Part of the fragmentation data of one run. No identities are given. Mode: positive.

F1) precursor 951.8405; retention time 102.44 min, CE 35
strong (>30%): 935.9226 936.9343
medium (5-30%): 431.1281 697.6835 701.4299 933.3453 934.8392
weak (<5%): 432.1682 449.3047 653.6860 698.6621 724.3677 831.7180

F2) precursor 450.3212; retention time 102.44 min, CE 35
strong (>30%): 149.0335 404.4823 405.0950 431.3870 432.7036
medium (5-30%): 209.0629 274.7611 279.1266 386.6529 389.4639 390.2942 391.3828 392.3098 393.4140 413.4487 415.1753 419.3039 432.0244

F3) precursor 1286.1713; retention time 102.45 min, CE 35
strong (>30%): 955.0538 1032.7820 1121.9604 1154.2317 1211.8094 1227.9290 1240.6854 1266.0764 1268.0522 1277.7561
medium (5-30%): 561.3942 729.2052 948.2150 969.8325 1149.8682 1186.9253 1200.2369 1226.0648

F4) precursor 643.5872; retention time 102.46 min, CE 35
strong (>30%): 335.3475 624.7224 625.4728
medium (5-30%): 253.1717 281.1025 286.8720 327.1776 389.4086 433.1573 433.9538 455.2673 583.1608 585.4951 596.7928 597.5953 607.2856 614.6458 626.5391

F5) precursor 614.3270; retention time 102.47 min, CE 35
strong (>30%): 567.6359 595.5545 596.4244 597.3355
medium (5-30%): 270.9495 282.3017 283.2830 331.3062 415.1946 532.7563 550.4327 553.3445 555.5439 564.3640 568.3712 569.5379 577.6530 578.4627

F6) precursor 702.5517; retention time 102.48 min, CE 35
strong (>30%): 683.7581 684.7112
medium (5-30%): 431.2213 447.3757 449.3720 503.5715 509.5325 528.8456 584.4848 597.1774 613.8087 625.7394 643.5850 644.6114 646.7413 656.0251 672.1318 693.7583

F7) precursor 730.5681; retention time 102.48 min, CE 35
strong (>30%): 683.6931 684.7608 711.8651 712.9210 713.6917
medium (5-30%): 310.2927 375.2580 417.4391 431.2712 437.2311 475.7107 534.4759 563.2306 586.5600 612.5250 669.0396 671.9557 685.7397

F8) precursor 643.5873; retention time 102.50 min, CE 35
strong (>30%): 624.6765 625.4295
medium (5-30%): 221.1241 312.2906 335.3154 371.1480 374.4083 415.4338 433.1149 447.5347 561.4427 579.2716 583.5102 585.6280 596.7994 597.5094 598.4857 626.3981

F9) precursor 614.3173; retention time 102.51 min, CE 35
strong (>30%): 307.3364 567.6341 568.4614 595.4872 596.5482 597.5696
medium (5-30%): 282.3034 386.0289 415.1855 443.4406 464.2296 509.7349 513.6175 525.5712 550.3895 553.4512 577.6797 579.1360

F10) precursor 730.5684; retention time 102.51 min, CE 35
strong (>30%): 683.7988 684.9105 685.7234 711.5263 712.5949 713.4640
medium (5-30%): 287.0605 372.9533 529.2315 577.7412 625.7000 627.8649 630.6234 653.6029 671.7894 695.3798 698.3917 699.6967

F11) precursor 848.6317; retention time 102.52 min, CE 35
strong (>30%): 635.3764 831.0520
medium (5-30%): 441.3896 537.4033 547.3408 589.2905 591.4280 595.4952 597.3069 699.7356 803.6855 829.7227 831.9046
weak (<5%): 352.6984 549.3687 567.6385 653.5659 785.9069

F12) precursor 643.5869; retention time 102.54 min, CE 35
strong (>30%): 624.8214 625.5724
medium (5-30%): 253.0838 287.2815 331.1931 335.8667 374.3104 391.3392 415.3056 432.9540 579.2617 583.2238 585.5334 596.7914 597.6125 599.7945 607.5590 615.7228

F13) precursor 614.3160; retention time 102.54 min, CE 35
strong (>30%): 307.2754 567.5967 595.4569 596.3970 597.3167
medium (5-30%): 234.9947 325.3993 331.1374 415.2595 425.4734 467.3583 532.2752 550.3613 564.2286 568.3359 569.3419 577.6118 582.3015

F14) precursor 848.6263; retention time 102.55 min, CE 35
strong (>30%): 635.4846 830.9057
medium (5-30%): 309.0359 352.8361 441.2424 525.5491 547.3157 551.6915 567.7713 743.2836 767.6988 787.8080 801.7349 802.7141 812.5066 813.3151 829.7271 831.5989

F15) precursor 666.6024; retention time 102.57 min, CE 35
strong (>30%): 648.7005 649.7762
medium (5-30%): 625.4625
weak (<5%): 249.3088 335.3239 353.7245 379.1496 389.8115 472.7602 565.8664 568.2391 579.5883 609.6872 621.5907 646.6533 650.9600

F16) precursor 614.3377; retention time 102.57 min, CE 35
strong (>30%): 595.8079
medium (5-30%): 191.0551 277.2206 479.1251 509.5947 550.3981 553.5359 555.4958 567.5622 568.6606 569.4598 582.2275 596.7089 597.5071
weak (<5%): 439.7112 463.7861 497.4512 507.2009

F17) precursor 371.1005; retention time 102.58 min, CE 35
strong (>30%): 355.1765
medium (5-30%): 118.0736 352.3279 353.3881
weak (<5%): 289.2202 315.3393 325.3454 328.2778 343.3440

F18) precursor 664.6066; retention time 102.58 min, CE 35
strong (>30%): 608.4002 646.7019
medium (5-30%): 551.2713 552.1559 607.5982
weak (<5%): 334.2956 552.7663 591.1388 604.5910 647.7578

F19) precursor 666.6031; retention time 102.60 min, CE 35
strong (>30%): 647.7458
medium (5-30%): 648.7465
weak (<5%): 610.5275

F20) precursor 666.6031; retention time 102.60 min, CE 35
strong (>30%): 648.7126 649.7351
medium (5-30%): 421.4049 621.6857 625.6185 631.6033 640.1079
weak (<5%): 413.3676 457.5145 460.7297 465.3054 489.4185 555.3032 561.7516 569.5922 571.5787 611.6934 650.5785

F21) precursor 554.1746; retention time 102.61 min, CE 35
strong (>30%): 508.4631 535.4910 536.5239
medium (5-30%): 293.2073 309.2554 323.0447 353.4127 381.1422 392.4281 393.4048 490.4614 493.4690 495.4991 497.4974 499.5870 507.5591 509.5671 518.2567

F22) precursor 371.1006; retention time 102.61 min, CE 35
strong (>30%): 355.0952
medium (5-30%): 352.2725 353.3113

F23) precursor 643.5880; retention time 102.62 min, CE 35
strong (>30%): 625.7482 626.6815 627.4801
medium (5-30%): 221.1090 312.3875 327.3692 383.1122 419.2458 425.9935 459.2944 473.1267 583.4039 585.4444 594.9808 597.5276 599.4036 609.5599 617.6164

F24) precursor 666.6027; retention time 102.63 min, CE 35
strong (>30%): 648.8376 649.8105
medium (5-30%): 647.8441
weak (<5%): 210.1774 319.1834 335.3660 417.2833 479.1785 544.4394 554.3165 567.8878 595.7374 617.6703 620.1536 625.3266

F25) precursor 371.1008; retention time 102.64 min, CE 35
strong (>30%): 355.0533
weak (<5%): 352.3838 353.2862

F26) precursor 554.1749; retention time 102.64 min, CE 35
strong (>30%): 507.6058 535.5330 536.5671
medium (5-30%): 309.3689 327.3791 333.2449 378.7006 379.4031 395.3660 441.4271 479.4928 481.0708 493.4559 494.5589 508.5857 517.4001 522.3565 525.8618

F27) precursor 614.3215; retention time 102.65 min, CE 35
strong (>30%): 307.3155 567.6335 595.5269 596.6179
medium (5-30%): 277.3122 361.9203 414.7969 415.5021 465.5100 549.7791 550.5184 553.4550 564.5773 568.5782 569.5909 577.5868 578.4644 597.5705

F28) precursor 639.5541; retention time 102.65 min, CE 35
strong (>30%): 308.3662 620.7247 621.5667
medium (5-30%): 283.3201 369.4377 371.2328 389.2909 406.4070 407.0447 575.3822 593.4648 607.3038 608.4310 611.5862
weak (<5%): 291.1066 310.7611 387.2897 602.9247

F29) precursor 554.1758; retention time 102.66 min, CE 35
strong (>30%): 507.6525 535.4629 536.4641
medium (5-30%): 237.1094 239.0880 240.8801 327.1292 380.9341 419.3190 465.4279 479.4182 490.5369 493.3908 495.4426 497.3320 508.4359 509.5505 517.5034

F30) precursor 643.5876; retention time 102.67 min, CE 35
strong (>30%): 327.3212 625.5155 626.4558 627.2289
medium (5-30%): 353.2216 458.9099 471.9982 519.7403 523.1406 563.0729 581.6137 584.6088 585.7430 597.9354 599.2953 600.5223 607.8771 614.7244

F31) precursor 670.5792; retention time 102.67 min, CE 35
strong (>30%): 363.1998 389.4015 566.6755 586.1418 611.5703 623.7421 624.6057 638.4337 651.5178 652.7581 653.4401 661.1740
medium (5-30%): 384.7375 387.3928 417.3853 430.3450 534.9472 626.3505

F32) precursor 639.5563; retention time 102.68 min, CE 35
strong (>30%): 308.3049 607.4320 620.6690 621.5127
medium (5-30%): 255.0592 369.1664 371.2662 389.2067 406.0717 407.0126 539.5909 553.3090 575.4285 593.2892 593.9910 603.6207 608.5670 611.6407

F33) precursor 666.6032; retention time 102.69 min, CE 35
strong (>30%): 311.1038 649.7228 650.6341
medium (5-30%): 347.6628 469.4941 528.6901 543.3477 565.7268 608.5942 609.8373 622.6846 623.4850 625.6548 626.6741 643.0784 647.6150 651.8023 652.7302

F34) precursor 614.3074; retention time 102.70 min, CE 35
strong (>30%): 307.3142 567.5812 595.4766 596.5036 597.2382
medium (5-30%): 277.2289 331.1845 371.3843 415.3183 464.4587 469.3626 525.7107 532.0753 550.3140 555.5767 557.5706 568.4926 578.4676

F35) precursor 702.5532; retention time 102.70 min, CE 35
strong (>30%): 389.8715 644.6509 683.6422 684.6426 685.6389
medium (5-30%): 326.7123 381.8051 431.3466 447.4261 466.3559 517.5317 529.6006 567.3951 600.8414 643.8054 645.6494 646.5409 654.1497

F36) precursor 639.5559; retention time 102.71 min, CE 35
strong (>30%): 607.3561 620.6827 621.5302
medium (5-30%): 309.3196 369.3088 371.2942 387.1965 389.0959 406.6600 407.2692 551.3211 575.6071 589.4504 593.5118 603.3361 608.4128 611.5864 622.2675

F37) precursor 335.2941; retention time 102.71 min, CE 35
strong (>30%): 317.2442
medium (5-30%): 109.0289 123.0977 173.0490 179.1738 187.1554 209.0759 219.1931 221.2045 223.1867 233.1954 235.1556 237.3018 251.2666 265.1685 279.2422 289.3488 299.3609

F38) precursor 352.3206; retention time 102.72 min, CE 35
strong (>30%): 335.3226 336.3266
medium (5-30%): 317.3226

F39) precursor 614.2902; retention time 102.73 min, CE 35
strong (>30%): 307.2840 567.5983 568.4883 595.5942 596.5744
medium (5-30%): 509.5775 521.8595 525.5593 541.6381 550.3495 553.4932 555.5798 556.4603 569.4174 577.2572 577.9876 582.4252 597.4199

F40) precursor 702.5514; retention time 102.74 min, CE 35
strong (>30%): 447.3680 643.6837 658.5153 683.8621 684.6949
medium (5-30%): 417.0645 483.3896 536.2490 562.2465 574.6480 604.3287 627.9091 642.1448 655.7144 656.7869 671.7382 681.5884 685.3909

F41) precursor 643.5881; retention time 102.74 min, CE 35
strong (>30%): 389.4030 625.6073 626.6379 627.4184
medium (5-30%): 311.2239 327.3253 393.3942 394.9255 523.1908 528.0751 550.3292 580.5180 584.6646 585.5302 597.6697 599.6846 602.2801 608.7703

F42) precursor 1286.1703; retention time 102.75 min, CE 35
strong (>30%): 504.9350 785.1769 862.6128 897.9583 903.8091 956.4272 1008.2560 1017.7134 1064.9777 1131.1296 1212.7185 1242.6268 1244.2137 1268.5054 1269.4231 1286.1526
medium (5-30%): 1078.1312 1171.0295

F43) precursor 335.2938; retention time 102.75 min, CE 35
strong (>30%): 317.2934
medium (5-30%): 108.9922 122.9913 137.1102 173.1186 179.0549 187.0911 201.2485 217.1634 221.1400 223.2417 235.2934 237.1894 251.2233 265.3007 277.1412 289.3171 299.3545

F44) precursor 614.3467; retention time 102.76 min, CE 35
strong (>30%): 567.5521 568.5451 595.4537 596.5402 597.4101
medium (5-30%): 199.1268 236.9538 243.1933 331.3359 415.3382 425.2800 464.3772 521.5995 538.8229 550.1324 577.9623 582.0416 583.0067

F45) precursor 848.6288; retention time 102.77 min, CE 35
strong (>30%): 635.3876 831.1801
medium (5-30%): 353.2314 371.2532 397.0818 537.1133 567.8223 590.6362 591.3290 657.5637 659.5033 784.8708 787.5732 801.6926
weak (<5%): 525.6149 746.8766 829.2056 829.8245

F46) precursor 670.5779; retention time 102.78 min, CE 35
strong (>30%): 570.3959 623.7002 624.8184 625.6473 652.6526 653.6484
medium (5-30%): 311.2626 331.2601 418.1165 443.2334 469.2609 555.6472 567.6099 608.6915 613.1120 613.7758 627.2491 651.7269

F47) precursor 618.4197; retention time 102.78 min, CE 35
strong (>30%): 301.1259 327.3671 599.5140 600.5635
medium (5-30%): 232.7417 417.4559 445.2463 471.2801 527.3797 555.5232 557.7151 558.5555 559.5844 561.1083 572.2545 573.3810 581.6849 601.4900

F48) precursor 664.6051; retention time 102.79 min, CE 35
strong (>30%): 608.4776 646.6670
medium (5-30%): 334.2623 412.4371 551.7132 552.4993 607.7350
weak (<5%): 496.4126 619.1392

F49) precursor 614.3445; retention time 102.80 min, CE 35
strong (>30%): 567.6686 568.5743 595.5767 596.6127
medium (5-30%): 321.3492 331.3308 373.8033 415.3575 509.6594 510.7870 525.4905 539.5480 550.4251 551.2056 556.6479 557.6376 577.5501 582.2352

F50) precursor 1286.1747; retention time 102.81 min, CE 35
strong (>30%): 429.4998 462.3924 898.5144 964.5990 1083.0618 1085.1677 1099.2812 1174.2325 1198.4103 1211.0989 1239.4995 1267.9463 1270.1340
medium (5-30%): 656.6205 719.6764 1216.6464 1267.2136 1271.1797

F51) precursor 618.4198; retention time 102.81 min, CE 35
strong (>30%): 301.1240 327.3542 599.5789 600.5256
medium (5-30%): 184.8035 437.3959 471.2610 529.6205 541.6447 543.2154 558.3971 559.5965 571.6937 572.5965 573.4329 575.8205 581.4410 601.6237

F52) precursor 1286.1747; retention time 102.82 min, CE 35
strong (>30%): 574.6780 703.2529 807.3734 999.4926 1006.1593 1080.1279 1093.0029 1097.8074 1110.5015 1131.9874 1184.3984 1187.7618 1241.1211 1242.1121 1251.2847 1281.4714
medium (5-30%): 549.6946 1222.9954

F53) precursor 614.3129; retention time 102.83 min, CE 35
strong (>30%): 567.5240 568.5417 595.4271 596.4472
medium (5-30%): 192.9721 415.2707 501.3856 515.5429 525.5999 532.5170 546.5378 550.4183 552.9717 555.4162 557.6116 569.4897 582.2228 597.4387

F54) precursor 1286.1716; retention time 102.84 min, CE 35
strong (>30%): 625.8125 641.5355 658.6891 683.6337 738.3652 739.4997 830.1740 855.0192 914.2422 916.2344 953.2725 981.9480 1029.8049 1097.3906 1115.3379 1198.1954 1225.5239 1267.6073

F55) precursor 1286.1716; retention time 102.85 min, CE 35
strong (>30%): 394.3191 510.4418 521.7063 615.9093 650.4445 741.7138 1007.8940 1024.5022 1034.1703 1201.2592 1269.1761
medium (5-30%): 709.9085 941.0336 947.9784 993.9995 1049.7570 1211.2551 1242.6642

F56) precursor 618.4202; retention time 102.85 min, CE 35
strong (>30%): 327.3535 599.6667 600.7120
medium (5-30%): 301.1641 421.1732 471.3972 517.6241 527.3561 543.6243 555.5765 557.4949 559.5443 560.5107 571.6946 573.4563 581.6787 582.7165 586.2491

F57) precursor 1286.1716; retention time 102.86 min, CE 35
strong (>30%): 497.3648 572.4453 840.6838 931.6265 965.9766 994.0516 1005.4164 1007.8073 1020.1707 1028.2695 1076.6211 1199.9152 1224.4979 1241.8660 1243.7350 1257.5894 1269.6831 1270.5193

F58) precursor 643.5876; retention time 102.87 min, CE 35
strong (>30%): 415.3057 596.7708 624.6812 625.3823
medium (5-30%): 287.1428 312.1112 327.1942 389.2051 433.3936 467.0947 497.2933 555.4347 579.3400 583.6664 597.7179 607.7030 611.1415 626.4178

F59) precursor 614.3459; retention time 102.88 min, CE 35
strong (>30%): 567.6844 568.5146 595.5898 596.5233 597.4272
medium (5-30%): 271.0991 287.2328 441.4969 488.7407 509.5944 517.2719 525.2742 550.0087 553.5279 555.4841 564.4605 569.7018 577.6404

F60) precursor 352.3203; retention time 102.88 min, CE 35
strong (>30%): 335.3533
medium (5-30%): 317.3011
weak (<5%): 299.3123

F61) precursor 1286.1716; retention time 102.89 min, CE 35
strong (>30%): 479.5569 731.9630 799.7696 913.8314 915.4543 1005.7894 1041.1831 1084.1738 1154.4883 1158.2972 1197.8767 1262.7834 1268.0061
medium (5-30%): 445.5195 487.4581 700.5281 847.4578 874.1210

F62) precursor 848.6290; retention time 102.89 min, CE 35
strong (>30%): 635.2713
medium (5-30%): 264.9862 636.3641 831.0196 831.6256
weak (<5%): 267.1509 309.2098 397.3459 441.3810 485.5161 529.3004 547.3361 567.4882 591.3061 761.7540 799.7037 803.6971 832.4554

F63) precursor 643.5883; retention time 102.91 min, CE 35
strong (>30%): 335.3748 415.2854 596.5145 624.5850 625.4905 626.5164
medium (5-30%): 221.1494 223.0566 287.0796 331.2737 453.4531 508.9117 584.9488 585.7365 597.8087 599.6503 606.8548 611.5247

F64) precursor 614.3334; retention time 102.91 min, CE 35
strong (>30%): 550.3261 567.6320 568.6118 595.5666 596.4370 597.4992
medium (5-30%): 306.9714 372.3895 415.3242 441.0709 509.4514 525.4534 532.6044 553.5384 554.7622 557.4536 578.4258 581.8509

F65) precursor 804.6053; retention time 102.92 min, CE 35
strong (>30%): 591.3637 785.7241 786.9965
medium (5-30%): 295.2235 309.2207 397.1386 435.3725 447.6922 493.5941 692.3181 715.8142 743.9097 745.7586 746.8742 747.7020 748.6328 759.3902 787.6791

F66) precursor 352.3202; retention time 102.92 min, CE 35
strong (>30%): 335.2185
medium (5-30%): 317.2962
weak (<5%): 212.1722 299.3338

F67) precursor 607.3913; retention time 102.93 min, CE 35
strong (>30%): 495.4349 551.5152
medium (5-30%): 547.3818 550.8602 588.6117 589.4998
weak (<5%): 227.2588 461.2130 489.5762 507.5162 533.4654 544.6497 545.8134 548.9335 549.6873 560.6102 561.4047 571.5502

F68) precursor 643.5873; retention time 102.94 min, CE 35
strong (>30%): 415.2536 433.0286 624.9604 625.5880
medium (5-30%): 312.3422 335.2722 389.1643 455.5265 543.5499 555.5808 570.1391 579.3348 583.5139 593.4910 597.3722 599.5320 607.2833 626.5721

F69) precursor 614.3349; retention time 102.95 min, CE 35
strong (>30%): 567.4574 568.6172 595.4843 596.4608
medium (5-30%): 221.0581 353.3354 371.2551 372.3968 415.0904 525.4436 529.4035 549.8752 550.8439 553.6578 569.7180 577.5510 582.0720 597.4554

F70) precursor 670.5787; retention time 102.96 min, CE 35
strong (>30%): 624.4807 625.7510 651.8495 652.7771 653.6790
medium (5-30%): 269.2568 312.0858 376.6907 420.7042 481.3421 490.1218 544.3549 611.5656 620.2725 627.4788 628.6559 634.3932 662.1260

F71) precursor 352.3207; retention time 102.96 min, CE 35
strong (>30%): 335.3266
medium (5-30%): 317.2736
weak (<5%): 212.0495

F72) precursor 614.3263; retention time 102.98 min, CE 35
strong (>30%): 371.3871 567.5516 595.6042 596.5609
medium (5-30%): 372.3771 415.2131 509.5467 525.3537 532.3443 539.3940 550.4058 553.5045 555.4454 557.5081 568.4338 569.5746 577.4234 578.5027

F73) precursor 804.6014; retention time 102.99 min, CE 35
strong (>30%): 591.2657 786.7387
medium (5-30%): 503.4702 519.4996 547.4261 606.6765 653.6879 668.5107 730.7549 745.8771 747.4695 748.7021 757.8432 759.2188 785.7675 787.5701
weak (<5%): 743.8583 759.9838

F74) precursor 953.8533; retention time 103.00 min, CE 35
strong (>30%): 937.0053
medium (5-30%): 431.1647 671.2482 701.7195 832.5478 893.9439 895.1124 935.0595 935.9434 937.9895
weak (<5%): 595.3437 639.6007 691.6594 695.5277 698.5351 702.8238 797.8218 907.9634

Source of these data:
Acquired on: LTQ-FT (Thermo Fisher Scientific)
Sample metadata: blank injection
Study: LC-MS analysis of parsley
